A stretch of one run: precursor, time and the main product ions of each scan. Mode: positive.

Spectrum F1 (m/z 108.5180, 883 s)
[
> 99.9603 11
> 99.0130 15
> 98.8637 5
> 98.0146 16
> 96.0113 32
> 89.0147 13
> 88.0053 7
> 87.0052 100
> 86.0889 7
> 86.0067 28
> 85.9240 9
> 85.8887 9
> 77.9972 9
]

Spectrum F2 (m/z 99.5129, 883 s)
[
> 98.0095 33
> 97.0105 100
> 96.0093 42
> 92.0084 8
> 89.0028 15
> 88.0054 14
]

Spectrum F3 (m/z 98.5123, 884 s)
[
> 97.0109 20
> 96.0098 100
> 90.9482 4
> 89.0565 3
> 88.0056 7
> 87.1233 2
> 87.0049 58
> 86.0065 3
> 77.9987 2
]

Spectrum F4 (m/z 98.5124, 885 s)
[
> 97.0098 12
> 96.0091 91
> 95.0131 4
> 90.9489 5
> 88.9512 2
> 88.0249 2
> 88.0080 3
> 87.0425 2
> 87.0046 100
> 86.0059 2
> 83.9917 2
> 77.9986 3
]

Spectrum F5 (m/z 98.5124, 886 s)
[
> 97.0111 10
> 96.0105 70
> 90.9487 8
> 88.0051 6
> 87.0479 4
> 87.0292 2
> 87.0046 100
> 86.0082 5
> 77.9040 3
]

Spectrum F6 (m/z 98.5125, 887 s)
[
> 97.0099 11
> 96.0097 88
> 91.0518 6
> 90.9464 8
> 88.9519 3
> 88.0228 15
> 88.0061 8
> 87.0907 6
> 87.0043 100
> 82.9979 5
> 78.0007 23
]

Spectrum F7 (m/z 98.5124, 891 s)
[
> 97.0099 2
> 96.0100 73
> 90.9475 5
> 87.0814 2
> 87.0044 100
> 84.9530 2
> 78.0003 6
]

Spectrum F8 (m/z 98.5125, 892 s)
[
> 97.0086 5
> 96.1006 2
> 96.0100 82
> 90.9490 10
> 87.0051 100
> 78.0010 7
]

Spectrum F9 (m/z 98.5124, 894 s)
[
> 97.0121 4
> 96.0098 100
> 95.0111 3
> 90.9489 3
> 87.0045 100
> 86.0051 4
> 77.9998 3
]

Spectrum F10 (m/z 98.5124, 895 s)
[
> 97.0106 3
> 96.0098 100
> 87.0047 89
]

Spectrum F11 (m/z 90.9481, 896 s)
[
> 88.0221 62
> 88.0039 39
> 87.0047 100
> 85.0017 17
> 83.0000 24
]

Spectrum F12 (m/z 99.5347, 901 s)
[
> 96.0101 37
> 90.9485 13
> 87.0042 100
> 77.9996 7
]

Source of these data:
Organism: Citrus sinensis
Acquired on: maXis 4G
Extract: ethanol (100%)
Material: leaf
Study: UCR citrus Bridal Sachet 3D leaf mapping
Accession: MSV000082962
